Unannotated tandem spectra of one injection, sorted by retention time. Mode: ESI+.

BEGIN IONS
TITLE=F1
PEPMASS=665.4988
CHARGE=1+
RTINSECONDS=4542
90.9771 10
130.0029 21
148.0133 100
158.9639 6
198.9565 7
216.9231 4
226.9513 11
540.4749 56
541.4770 9
548.6774 5
558.4850 79
559.4883 12
END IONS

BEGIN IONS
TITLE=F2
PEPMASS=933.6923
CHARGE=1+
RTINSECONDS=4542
90.9770 16
146.9820 5
158.9638 8
216.9221 7
226.9513 13
382.3206 6
543.3483 5
859.6541 6
873.6731 12
887.6459 8
902.6750 41
903.6812 79
904.6842 20
933.6978 100
END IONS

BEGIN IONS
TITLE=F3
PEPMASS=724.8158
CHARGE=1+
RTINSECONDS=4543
90.9771 72
158.9639 36
198.9567 22
216.9222 26
226.9512 46
454.7213 49
468.7382 100
482.7539 89
504.7749 24
549.8120 23
556.7149 23
562.6913 37
576.7053 28
590.7181 29
END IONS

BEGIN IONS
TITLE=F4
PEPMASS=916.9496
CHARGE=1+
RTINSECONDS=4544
80.9484 19
90.9771 75
146.9813 16
158.9642 48
216.9226 36
226.9512 100
319.8332 22
337.8454 10
351.8598 19
381.8692 30
395.8858 73
409.9026 64
454.8097 16
470.8053 19
END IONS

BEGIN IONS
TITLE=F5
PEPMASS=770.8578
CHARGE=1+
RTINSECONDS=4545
80.9484 10
90.9771 32
158.9641 33
184.0731 17
216.9226 18
226.9513 100
468.7377 31
481.7576 12
482.7536 79
496.7701 63
498.7497 12
516.7601 9
558.8064 8
572.8229 13
END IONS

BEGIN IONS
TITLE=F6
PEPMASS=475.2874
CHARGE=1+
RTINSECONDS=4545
62.9823 1
80.9483 2
90.9770 4
107.0493 2
135.0031 1
294.9573 1
294.9937 2
313.1995 2
322.9523 4
323.9249 1
339.1573 7
382.8379 2
429.2816 6
475.2812 100
END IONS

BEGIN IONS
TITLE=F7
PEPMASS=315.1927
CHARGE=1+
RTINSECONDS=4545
62.9824 7
70.0657 5
84.0812 5
102.9483 8
144.9954 7
163.0062 7
240.2324 5
254.2116 100
254.2478 57
255.1570 6
255.2142 6
268.2630 5
269.2667 44
270.2423 8
END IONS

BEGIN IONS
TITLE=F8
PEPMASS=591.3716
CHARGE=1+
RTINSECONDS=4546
62.9823 2
80.9481 6
82.9450 1
90.9770 17
158.9636 9
216.9216 6
218.9205 1
226.9509 8
269.8927 1
387.0127 1
411.1743 1
455.2371 1
545.3615 5
591.3719 100
END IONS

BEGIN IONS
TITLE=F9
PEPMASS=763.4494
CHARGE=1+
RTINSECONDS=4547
80.9482 6
90.9771 17
158.9640 13
164.0083 6
198.9741 100
216.9230 8
216.9845 8
218.9197 16
226.9514 32
299.1963 5
435.1879 22
487.2432 6
509.2251 9
763.4431 26
END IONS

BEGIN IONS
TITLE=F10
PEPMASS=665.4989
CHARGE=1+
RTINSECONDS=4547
66.9927 4
80.9484 5
90.9771 10
130.0029 22
148.0133 100
158.9641 6
198.9566 9
216.9227 5
226.9512 10
540.4752 54
541.4773 8
548.6771 6
558.4855 74
559.4890 11
END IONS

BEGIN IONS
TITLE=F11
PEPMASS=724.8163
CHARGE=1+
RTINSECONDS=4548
80.9483 21
90.9770 47
158.9641 31
216.9221 22
226.9512 39
454.7217 46
468.7377 98
482.7534 100
504.7808 34
519.7624 23
556.7156 25
562.6917 31
576.7043 43
590.7271 23
END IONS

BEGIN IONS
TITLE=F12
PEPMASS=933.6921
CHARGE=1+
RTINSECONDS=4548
90.9769 15
158.9640 10
216.9223 7
226.9511 12
271.0953 5
333.2045 6
382.3223 5
859.6578 6
873.6703 15
887.6528 10
902.6744 39
903.6819 71
904.6863 18
933.6980 100
END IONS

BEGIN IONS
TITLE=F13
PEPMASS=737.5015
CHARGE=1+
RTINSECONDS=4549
62.9821 1
80.9485 5
82.9451 1
90.9771 12
120.9669 2
158.9641 8
164.0089 4
198.9580 2
198.9736 8
216.9237 5
218.9205 2
226.9516 10
596.4750 2
737.5025 100
END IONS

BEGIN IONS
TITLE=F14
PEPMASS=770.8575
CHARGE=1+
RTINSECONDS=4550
80.9484 12
90.9770 31
158.9640 30
184.0735 16
216.9232 17
226.9514 100
468.7383 36
481.7582 11
482.7539 95
496.7700 65
497.7657 9
498.7534 11
516.7581 11
572.8166 14
END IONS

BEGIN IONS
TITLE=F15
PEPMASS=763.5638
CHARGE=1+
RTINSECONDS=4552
90.9771 19
158.9638 13
164.0086 6
198.9742 100
216.9225 9
216.9836 8
218.9195 13
226.9513 27
299.1930 6
435.1884 25
487.2429 8
509.2259 6
623.4982 9
763.5630 24
END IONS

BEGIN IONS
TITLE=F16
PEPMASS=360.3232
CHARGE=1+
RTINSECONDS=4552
80.9485 48
82.9454 17
90.9772 39
156.9538 8
185.0574 23
219.8751 8
273.1480 13
282.2428 17
285.9190 28
298.3009 8
300.2532 62
314.2018 15
329.1933 100
360.3236 34
END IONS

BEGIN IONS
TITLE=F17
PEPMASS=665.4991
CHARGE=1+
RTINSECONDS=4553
80.9483 5
90.9770 11
130.0030 21
148.0134 100
158.9643 7
198.9568 8
216.9223 6
226.9513 12
540.4749 57
541.4771 8
548.6749 5
558.4855 77
559.4896 12
END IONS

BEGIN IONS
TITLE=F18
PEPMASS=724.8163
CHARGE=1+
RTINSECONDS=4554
80.9485 21
90.9771 70
158.9640 41
216.9225 29
226.9520 47
454.7225 49
468.7386 96
482.7549 100
502.7445 25
504.7797 32
560.6810 22
562.6895 40
576.7087 45
590.7204 24
END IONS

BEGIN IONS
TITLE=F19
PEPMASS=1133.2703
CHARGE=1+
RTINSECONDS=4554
80.9485 3
90.9771 12
146.9819 1
158.9641 8
216.9239 4
218.9194 1
226.9517 13
298.7679 1
299.0609 1
435.1875 1
687.4853 4
763.4554 1
1063.4537 1
1133.2708 100
END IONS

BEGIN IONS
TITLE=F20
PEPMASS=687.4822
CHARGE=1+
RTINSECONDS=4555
62.9825 2
80.9483 7
82.9456 2
90.9770 17
151.9853 3
158.9643 9
169.9953 20
198.9753 1
216.9232 7
218.9207 6
226.9510 10
575.1243 1
676.9208 1
687.4807 100
END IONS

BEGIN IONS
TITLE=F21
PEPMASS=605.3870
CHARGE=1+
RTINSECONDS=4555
62.9824 1
80.9484 5
82.9454 1
90.9771 7
158.9640 4
206.8939 2
216.9223 11
218.9183 1
226.9516 3
264.8504 1
545.3683 1
605.3865 100
END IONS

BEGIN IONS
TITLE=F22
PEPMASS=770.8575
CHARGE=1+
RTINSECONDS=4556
80.9486 10
90.9770 33
158.9640 30
184.0732 12
216.9222 19
226.9515 100
454.7209 9
468.7380 39
482.7535 100
496.7698 71
498.7479 11
516.7592 9
558.8093 10
572.8223 13
END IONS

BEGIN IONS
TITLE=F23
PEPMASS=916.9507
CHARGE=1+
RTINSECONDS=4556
80.9486 18
90.9771 81
146.9819 21
158.9643 40
216.9232 35
226.9511 100
319.8334 22
364.7393 18
381.8716 35
395.8868 72
409.9038 55
440.7948 19
454.8105 10
512.8506 19
END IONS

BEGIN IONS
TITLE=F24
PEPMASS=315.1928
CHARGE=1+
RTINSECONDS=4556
62.9824 7
70.0658 4
84.0813 5
102.9485 5
144.9952 6
163.0057 6
240.2326 5
254.2120 100
254.2482 52
255.1571 6
255.2144 7
268.2645 5
269.2666 36
270.2432 8
END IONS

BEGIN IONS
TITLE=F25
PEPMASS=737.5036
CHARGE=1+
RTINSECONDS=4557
62.9823 1
80.9485 6
90.9771 15
120.9667 2
158.9639 9
164.0079 4
198.9581 2
198.9746 9
216.9230 5
218.9199 1
226.9515 11
595.4710 2
596.4747 2
737.5026 100
END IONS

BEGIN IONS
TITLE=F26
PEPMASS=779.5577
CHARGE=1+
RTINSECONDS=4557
90.9771 10
146.9814 5
158.9641 6
164.0090 3
216.9231 4
226.9519 7
243.0630 7
705.5217 23
706.5263 4
719.5389 9
747.5306 46
748.5361 15
749.5458 12
779.5571 100
END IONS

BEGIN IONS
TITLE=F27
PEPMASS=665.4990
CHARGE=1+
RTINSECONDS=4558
80.9485 4
90.9771 9
130.0029 23
148.0133 100
158.9639 6
198.9567 10
216.9220 5
226.9516 10
540.4755 59
541.4789 9
548.6749 6
558.4854 79
559.4886 12
END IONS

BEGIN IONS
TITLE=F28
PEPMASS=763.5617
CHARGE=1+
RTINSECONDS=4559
90.9771 17
158.9642 11
164.0084 8
198.9743 100
216.9231 8
216.9849 9
218.9199 15
226.9514 28
299.1950 8
435.1885 27
487.2456 9
509.2255 7
623.4973 9
763.5611 35
END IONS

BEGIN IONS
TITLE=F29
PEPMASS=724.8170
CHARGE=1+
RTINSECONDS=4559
90.9771 62
158.9640 36
216.9222 24
226.9515 39
454.7224 44
468.7383 100
482.7544 97
484.7363 19
504.7757 24
526.7067 19
549.8079 19
562.6889 31
576.7054 32
590.7234 22
END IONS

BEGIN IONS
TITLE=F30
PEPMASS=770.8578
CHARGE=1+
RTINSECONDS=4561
90.9771 29
158.9641 30
184.0731 16
216.9226 18
226.9515 95
454.7224 10
468.7386 45
481.7590 13
482.7538 100
483.7513 10
496.7701 79
498.7498 10
516.7596 11
572.8218 18
END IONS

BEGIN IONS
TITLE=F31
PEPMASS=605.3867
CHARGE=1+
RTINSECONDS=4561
80.9483 6
82.9451 1
90.9770 6
128.9530 2
158.9639 4
198.9568 1
206.8944 4
216.9225 11
218.9204 1
226.9510 4
263.9758 1
423.8831 1
441.9104 1
605.3867 100
END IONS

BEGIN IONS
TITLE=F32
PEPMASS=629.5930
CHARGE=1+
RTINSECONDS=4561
62.9824 5
80.9484 22
90.9770 54
158.9641 29
216.9233 23
218.9195 5
226.9512 29
240.2321 90
268.2634 100
269.2667 6
301.1401 22
301.2850 32
329.3158 26
611.5964 5
END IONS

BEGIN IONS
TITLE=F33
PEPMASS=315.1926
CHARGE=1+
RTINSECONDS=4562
62.9823 5
84.0813 5
102.9484 7
116.9643 5
163.0057 7
240.2327 5
254.2118 100
254.2481 56
255.2136 7
255.2515 5
268.2638 5
269.2665 38
270.2431 7
270.2702 5
END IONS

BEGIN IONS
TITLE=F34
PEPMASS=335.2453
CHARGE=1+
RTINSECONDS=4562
62.9824 22
80.9484 19
90.9771 18
201.8633 9
219.8750 20
226.8923 9
236.8784 8
238.2162 68
250.8927 11
253.8789 8
274.1929 100
275.1961 9
303.1407 33
308.8075 10
END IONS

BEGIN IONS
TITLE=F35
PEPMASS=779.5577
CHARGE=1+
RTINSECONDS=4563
90.9770 19
120.9666 6
146.9821 9
158.9641 10
216.9221 9
226.9511 15
243.0634 9
287.0899 7
705.5198 25
719.5437 10
747.5300 43
748.5353 15
749.5558 15
779.5566 100
END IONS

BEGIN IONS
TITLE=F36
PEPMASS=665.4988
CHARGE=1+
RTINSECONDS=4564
66.9330 5
80.9485 4
90.9771 12
130.0030 21
148.0134 100
158.9643 6
198.9568 10
216.9226 5
226.9514 12
540.4749 56
541.4810 10
548.6768 4
558.4855 83
559.4893 13
END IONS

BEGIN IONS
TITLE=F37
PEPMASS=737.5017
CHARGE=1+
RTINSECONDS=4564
62.9825 2
80.9484 7
90.9771 13
120.9666 2
158.9642 8
164.0089 3
198.9591 1
198.9747 8
216.9225 7
218.9219 1
226.9514 9
339.1580 1
596.4706 1
737.5038 100
END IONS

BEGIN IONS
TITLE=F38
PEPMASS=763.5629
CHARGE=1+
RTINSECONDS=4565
198.9741 16
205.0485 3
206.0545 3
218.0556 7
219.0629 5
226.9521 5
243.0628 12
257.0783 20
258.0831 5
271.0940 35
272.0998 12
747.5337 18
748.5359 24
763.5631 100
END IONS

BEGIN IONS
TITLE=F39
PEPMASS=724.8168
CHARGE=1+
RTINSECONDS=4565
80.9484 19
90.9771 59
158.9641 24
226.9520 32
454.7228 52
468.7380 93
482.7534 100
484.7342 21
502.7392 19
504.7795 22
556.7155 22
562.6900 32
576.7076 34
590.7222 28
END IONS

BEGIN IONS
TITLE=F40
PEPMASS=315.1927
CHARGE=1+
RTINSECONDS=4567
62.9824 7
66.9689 8
102.9487 7
116.9641 5
163.0053 8
240.2324 5
254.2116 100
254.2479 53
255.1569 6
255.2155 6
268.2637 6
269.2665 40
270.2426 11
270.2704 5
END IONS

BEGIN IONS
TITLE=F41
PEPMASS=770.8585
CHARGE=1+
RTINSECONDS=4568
90.9770 24
158.9640 23
184.0735 14
216.9224 16
226.9515 94
468.7380 45
481.7575 14
482.7540 100
483.7541 11
496.7693 76
498.7473 12
516.7583 13
558.8046 9
572.8227 17
END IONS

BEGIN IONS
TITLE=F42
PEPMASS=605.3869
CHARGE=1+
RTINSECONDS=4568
62.9823 1
80.9484 6
82.9452 1
90.9771 6
128.9538 1
158.9646 3
206.8937 2
216.9227 10
226.9513 5
605.3875 100
END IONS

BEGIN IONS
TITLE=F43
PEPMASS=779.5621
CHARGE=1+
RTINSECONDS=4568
90.9771 14
158.9640 10
226.9511 11
243.0622 11
271.0957 7
287.0888 20
705.5201 24
719.5359 8
747.5303 32
748.5407 11
749.5452 10
763.5356 7
764.5367 9
779.5577 100
END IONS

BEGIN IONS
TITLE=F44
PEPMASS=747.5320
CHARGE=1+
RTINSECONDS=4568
80.9484 5
90.9770 19
158.9638 9
164.0084 5
205.0470 4
216.9228 7
226.9515 14
242.0552 9
243.0617 5
256.0711 5
519.7675 5
549.8126 3
687.4845 6
747.5319 100
END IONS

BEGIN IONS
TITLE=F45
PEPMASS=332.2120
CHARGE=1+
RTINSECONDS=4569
98.9845 3
268.2633 4
269.2665 9
270.2696 32
271.2723 3
332.2121 100
END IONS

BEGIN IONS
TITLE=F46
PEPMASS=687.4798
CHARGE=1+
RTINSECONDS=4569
62.9825 2
80.9483 5
82.9455 2
90.9771 18
151.9849 5
158.9640 9
169.9954 21
216.9231 7
218.9197 7
226.9514 15
268.8528 1
421.7489 1
478.1621 1
687.4795 100
END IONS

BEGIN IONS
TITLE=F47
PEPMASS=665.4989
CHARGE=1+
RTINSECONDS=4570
67.0980 4
80.9483 4
90.9771 10
130.0029 21
148.0133 100
158.9642 6
198.9568 10
216.9225 6
226.9510 10
540.4752 58
541.4774 10
548.6768 5
558.4852 78
559.4887 14
END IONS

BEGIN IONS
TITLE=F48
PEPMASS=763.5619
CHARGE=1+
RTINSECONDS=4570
198.9736 8
205.0472 2
218.0552 6
219.0625 6
226.9525 2
243.0624 12
257.0782 20
258.0834 1
271.0939 31
272.0990 9
747.5312 16
748.5361 25
749.5349 4
763.5624 100
END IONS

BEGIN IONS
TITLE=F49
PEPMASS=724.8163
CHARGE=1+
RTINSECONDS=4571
80.9484 23
90.9772 53
158.9641 37
226.9513 38
440.7083 21
454.7236 49
468.7376 100
482.7541 86
504.7791 36
519.7651 21
556.7177 21
562.6934 35
576.7114 31
590.7214 21
END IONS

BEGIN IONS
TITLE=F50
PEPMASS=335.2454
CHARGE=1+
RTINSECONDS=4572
62.9825 24
80.9483 18
90.9772 21
201.8639 12
219.8753 24
236.8776 9
238.2164 73
250.8935 12
253.8814 11
254.8884 10
274.1931 100
275.1964 9
303.1411 40
308.8079 12
END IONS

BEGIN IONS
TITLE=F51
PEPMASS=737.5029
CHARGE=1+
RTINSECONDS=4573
62.9824 2
80.9484 4
90.9770 13
120.9666 4
158.9638 10
164.0080 2
198.9577 2
198.9752 7
216.9225 6
226.9513 9
494.7435 1
595.4716 2
596.4781 1
737.5032 100
END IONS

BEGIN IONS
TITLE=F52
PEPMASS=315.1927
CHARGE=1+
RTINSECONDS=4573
62.9824 8
66.9686 6
102.9486 6
144.9951 5
163.0060 7
240.2323 6
254.2118 100
254.2479 54
255.1571 7
255.2139 8
268.2632 5
269.2668 43
270.2427 10
270.2703 5
END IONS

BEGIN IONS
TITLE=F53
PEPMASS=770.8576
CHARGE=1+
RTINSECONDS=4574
90.9771 26
158.9640 33
184.0735 14
216.9228 16
226.9515 100
454.7209 11
468.7372 36
481.7593 12
482.7539 94
495.7741 9
496.7700 73
498.7511 12
516.7606 12
572.8213 15
END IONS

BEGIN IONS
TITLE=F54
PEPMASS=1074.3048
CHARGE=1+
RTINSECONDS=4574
80.9484 3
90.9771 25
158.9639 14
184.0737 3
216.9237 9
218.9194 5
226.9516 24
242.1333 2
534.1455 2
653.8284 2
687.4809 6
743.7530 2
1069.8391 2
1074.3011 100
END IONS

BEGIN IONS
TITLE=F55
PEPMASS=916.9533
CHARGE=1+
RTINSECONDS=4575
80.9483 28
90.9770 78
158.9641 47
216.9225 36
226.9512 100
319.8344 22
337.8450 18
381.8701 36
395.8867 74
409.9023 70
440.7914 18
454.8079 20
498.8358 19
512.8521 19
END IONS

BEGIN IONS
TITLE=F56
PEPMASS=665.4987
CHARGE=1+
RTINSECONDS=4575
80.9483 5
90.9771 10
130.0028 20
148.0133 100
158.9638 8
198.9566 9
216.9226 5
226.9510 10
540.4747 56
541.4789 10
548.6732 6
558.4849 73
559.4883 12
END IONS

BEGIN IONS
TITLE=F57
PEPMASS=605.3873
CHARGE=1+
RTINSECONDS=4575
62.9824 1
80.9485 6
90.9772 7
128.9533 2
158.9638 4
206.8938 2
216.9226 11
226.9514 4
550.6081 1
605.3867 100
END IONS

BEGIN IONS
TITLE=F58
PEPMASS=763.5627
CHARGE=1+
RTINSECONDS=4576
90.9771 9
198.9742 60
206.0552 5
218.0555 7
218.9201 9
226.9513 17
243.0633 9
257.0782 18
271.0939 34
272.0977 11
435.1893 12
747.5303 24
748.5328 26
763.5632 100
END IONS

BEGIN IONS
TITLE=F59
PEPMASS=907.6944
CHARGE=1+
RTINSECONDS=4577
80.9484 20
90.9770 56
158.9642 41
216.9232 26
226.9512 100
333.2032 14
359.2211 12
361.2341 30
649.7241 13
650.2232 15
652.4660 16
653.4736 52
654.4781 12
907.6968 95
END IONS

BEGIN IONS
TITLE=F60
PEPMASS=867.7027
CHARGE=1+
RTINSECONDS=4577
80.9484 16
90.9769 52
158.9641 29
198.9574 6
216.9230 34
218.9195 5
226.9514 60
293.2089 13
321.2391 16
547.4708 5
585.4517 18
613.4810 47
732.4523 8
867.6989 100
END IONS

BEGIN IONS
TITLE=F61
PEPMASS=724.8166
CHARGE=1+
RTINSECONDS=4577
90.9771 53
158.9633 26
216.9232 21
226.9510 32
454.7232 51
468.7377 100
482.7530 95
504.7779 30
544.7936 24
549.8092 22
556.7189 29
562.6893 21
576.7069 41
590.7194 23
END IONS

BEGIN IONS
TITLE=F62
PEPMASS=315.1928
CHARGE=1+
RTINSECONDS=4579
62.9824 7
66.8998 5
70.0656 5
84.0814 5
102.9486 4
116.9642 4
163.0053 7
240.2324 5
254.2118 100
254.2480 51
255.1557 7
255.2147 7
269.2665 35
270.2427 7
END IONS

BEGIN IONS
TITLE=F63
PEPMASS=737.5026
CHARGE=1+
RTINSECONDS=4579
62.9824 3
80.9485 5
90.9770 16
120.9664 5
158.9639 10
164.0083 2
198.9578 2
198.9750 8
216.9220 6
218.9215 2
226.9515 14
574.7194 2
595.4703 2
737.5032 100
END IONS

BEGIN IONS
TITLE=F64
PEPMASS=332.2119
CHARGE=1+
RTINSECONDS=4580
98.9846 3
268.2633 4
269.2666 9
270.2695 31
271.2721 3
332.2119 100
END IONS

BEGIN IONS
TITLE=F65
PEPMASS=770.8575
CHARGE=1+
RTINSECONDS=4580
80.9483 10
90.9771 27
158.9640 28
184.0733 12
216.9232 15
226.9514 94
454.7231 11
468.7382 42
481.7581 11
482.7536 100
496.7695 78
498.7486 15
516.7599 11
572.8212 17
END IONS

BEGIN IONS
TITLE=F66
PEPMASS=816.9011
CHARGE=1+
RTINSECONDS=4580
80.9483 26
90.9772 83
158.9639 53
216.9225 41
226.9510 65
400.8009 43
414.8151 61
423.8329 32
428.8310 26
434.8079 26
481.8756 31
495.8911 100
496.7709 50
510.7864 28
END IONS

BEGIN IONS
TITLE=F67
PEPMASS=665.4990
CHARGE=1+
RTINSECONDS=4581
66.9647 4
90.9770 10
130.0028 21
148.0133 100
158.9639 6
198.9567 10
226.9513 9
540.4752 57
541.4768 8
548.6782 6
558.4853 79
559.4885 12
END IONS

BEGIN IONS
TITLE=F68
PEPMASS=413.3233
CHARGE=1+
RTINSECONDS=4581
80.9484 15
82.9454 14
90.9771 22
158.9642 6
171.0051 10
189.0157 14
208.8908 3
216.9218 5
218.9193 4
220.8837 2
276.9396 2
301.1407 38
302.1450 3
413.3246 100
END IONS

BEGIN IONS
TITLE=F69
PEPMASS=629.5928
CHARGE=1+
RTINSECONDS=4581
80.9483 16
90.9770 45
158.9638 23
198.9573 5
216.9222 18
226.9512 31
240.2321 93
268.2632 100
301.1408 23
301.2846 29
329.3170 19
END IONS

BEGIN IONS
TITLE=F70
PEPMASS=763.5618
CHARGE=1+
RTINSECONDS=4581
90.9771 16
158.9642 11
198.9741 100
216.9848 9
218.9197 11
226.9511 26
257.0784 9
271.0936 16
435.1882 20
487.2437 9
509.2266 7
747.5341 9
748.5364 11
763.5616 42
END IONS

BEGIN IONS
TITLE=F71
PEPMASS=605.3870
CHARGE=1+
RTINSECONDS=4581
62.9823 1
80.9483 6
82.9455 1
90.9770 5
128.9532 1
158.9641 4
206.8938 2
216.9223 11
226.9521 3
405.8713 1
423.8840 1
545.3612 1
605.3870 100
END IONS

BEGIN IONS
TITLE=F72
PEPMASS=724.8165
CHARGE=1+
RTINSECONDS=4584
80.9484 18
90.9771 43
158.9640 23
198.9566 17
226.9513 33
454.7231 41
468.7382 95
482.7542 100
504.7802 32
544.7894 19
556.7179 22
562.6952 31
576.7084 39
590.7240 21
END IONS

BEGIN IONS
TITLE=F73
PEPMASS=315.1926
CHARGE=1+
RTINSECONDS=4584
62.9825 7
66.9699 5
84.0812 5
102.9483 5
144.9951 5
163.0057 5
240.2327 4
254.2119 100
254.2480 43
255.1579 6
255.2147 6
268.2635 7
269.2667 35
270.2431 9
END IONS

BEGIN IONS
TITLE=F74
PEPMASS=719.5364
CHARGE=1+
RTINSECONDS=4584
62.9823 7
66.9356 46
80.9485 24
82.9454 10
90.9771 79
158.9642 54
184.0736 21
216.9227 27
218.9205 10
226.9516 71
243.9417 7
299.2780 5
687.4758 10
719.5355 100
END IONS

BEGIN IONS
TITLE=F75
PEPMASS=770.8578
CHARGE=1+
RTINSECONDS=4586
66.9026 12
90.9770 28
158.9640 32
184.0734 13
216.9224 15
226.9514 100
454.7257 10
468.7385 39
481.7571 10
482.7542 92
496.7696 69
498.7486 14
516.7587 11
572.8206 17
END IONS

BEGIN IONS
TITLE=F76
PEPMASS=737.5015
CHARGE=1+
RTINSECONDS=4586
80.9486 5
82.9453 1
90.9771 17
120.9669 4
158.9641 9
164.0090 4
195.0026 1
198.9571 3
198.9753 10
216.9218 7
218.9197 1
226.9516 11
596.4738 2
737.5028 100
END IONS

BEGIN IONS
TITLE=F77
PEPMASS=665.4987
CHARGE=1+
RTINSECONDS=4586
90.9771 11
130.0029 19
148.0133 100
158.9642 6
198.9563 10
216.9231 4
226.9516 11
540.4750 55
541.4782 8
548.6755 6
558.4857 72
559.4888 13
END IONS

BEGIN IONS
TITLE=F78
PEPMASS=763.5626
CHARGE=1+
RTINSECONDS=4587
90.9770 18
158.9640 10
164.0078 6
198.9741 100
216.9219 7
216.9852 8
218.9198 11
226.9513 27
271.0939 8
435.1883 20
487.2399 8
509.2253 6
623.4968 6
763.5622 14
END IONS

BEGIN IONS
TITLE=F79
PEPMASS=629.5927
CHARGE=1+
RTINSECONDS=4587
59.0499 4
80.9484 17
82.9455 5
90.9771 54
158.9639 29
216.9223 21
218.9205 5
226.9513 35
240.2319 100
268.2631 100
269.2663 11
301.1411 27
301.2850 36
329.3148 27
END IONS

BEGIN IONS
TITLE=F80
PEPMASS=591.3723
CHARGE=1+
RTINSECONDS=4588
53.0578 1
62.9822 1
80.9484 8
82.9451 2
90.9771 19
158.9639 7
163.8446 1
216.9221 6
218.9186 1
226.9522 7
387.0109 2
405.8747 2
545.3622 4
591.3710 100
END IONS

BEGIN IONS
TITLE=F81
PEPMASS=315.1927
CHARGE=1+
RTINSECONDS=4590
62.9823 5
66.9684 7
84.0813 5
102.9486 5
163.0053 6
240.2324 5
254.2117 100
254.2479 47
255.1566 5
255.2140 6
255.2506 6
269.2664 42
270.2425 10
270.2710 5
END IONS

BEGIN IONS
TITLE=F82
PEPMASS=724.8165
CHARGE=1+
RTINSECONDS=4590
90.9770 53
158.9640 36
216.9220 29
226.9512 31
454.7215 57
468.7384 88
482.7545 100
484.7327 20
504.7794 27
519.7642 21
556.7144 24
562.6927 29
576.7082 37
590.7208 24
END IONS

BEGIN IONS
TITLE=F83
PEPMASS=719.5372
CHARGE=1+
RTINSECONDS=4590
62.9823 10
64.0708 6
64.0738 6
80.9483 33
82.9451 9
90.9770 100
158.9638 63
173.9122 7
184.0736 8
216.9232 42
218.9198 9
226.9507 74
243.9415 10
719.5363 94
END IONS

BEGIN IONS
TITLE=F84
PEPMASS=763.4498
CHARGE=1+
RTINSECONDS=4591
80.9484 5
90.9770 14
158.9641 9
198.9741 100
216.9220 6
216.9851 11
218.9192 12
226.9512 24
299.1953 5
435.1882 21
487.2444 8
509.2238 7
623.5005 5
763.4427 28
END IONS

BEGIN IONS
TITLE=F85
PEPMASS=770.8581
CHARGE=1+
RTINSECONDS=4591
90.9771 34
158.9641 28
184.0735 15
216.9225 20
226.9514 100
468.7392 38
481.7589 12
482.7535 98
483.7552 11
496.7698 72
498.7518 11
516.7630 14
558.8073 12
572.8214 15
END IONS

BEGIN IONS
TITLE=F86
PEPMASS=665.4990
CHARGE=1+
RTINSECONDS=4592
80.9484 5
90.9771 12
130.0030 20
148.0133 100
158.9638 9
198.9565 11
216.9219 5
226.9516 10
540.4751 60
541.4784 9
548.6744 7
558.4854 78
559.4891 12
END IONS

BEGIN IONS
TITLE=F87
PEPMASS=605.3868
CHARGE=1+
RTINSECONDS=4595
80.9484 6
82.9453 1
90.9770 8
128.9537 1
158.9640 5
206.8937 3
216.9228 10
226.9512 5
248.9229 1
478.3122 1
577.0773 1
605.3867 100
END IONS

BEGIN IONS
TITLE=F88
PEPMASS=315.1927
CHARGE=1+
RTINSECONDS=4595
62.9825 8
66.9689 8
70.0656 4
102.9484 7
144.9951 5
163.0056 7
240.2326 5
254.2116 100
254.2478 56
255.2146 10
268.2636 6
269.2664 40
270.2426 9
270.2697 6
END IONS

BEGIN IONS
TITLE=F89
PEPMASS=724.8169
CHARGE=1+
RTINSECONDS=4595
90.9770 51
158.9639 28
216.9224 21
226.9508 32
454.7221 57
468.7377 93
482.7530 100
504.7788 23
519.7656 20
542.7023 21
556.7177 24
562.6891 28
576.7064 33
590.7196 21
END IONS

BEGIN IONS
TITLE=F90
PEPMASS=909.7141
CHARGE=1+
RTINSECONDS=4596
80.9483 14
90.9771 55
158.9643 37
198.9576 5
198.9743 7
216.9224 27
218.9201 5
226.9512 48
333.2039 13
361.2347 33
653.4745 22
655.4862 27
656.4910 7
909.7217 100
END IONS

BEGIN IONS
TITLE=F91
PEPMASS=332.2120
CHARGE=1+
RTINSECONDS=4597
98.9845 3
268.2631 3
269.2665 9
270.2696 31
271.2723 3
332.2121 100
END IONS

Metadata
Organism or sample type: Bathymodiolus azoricus
Instrument: Q Exactive
Preparation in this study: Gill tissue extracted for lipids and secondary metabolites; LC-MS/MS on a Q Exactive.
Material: gill tissue
Dataset: Bathymodiolus comp
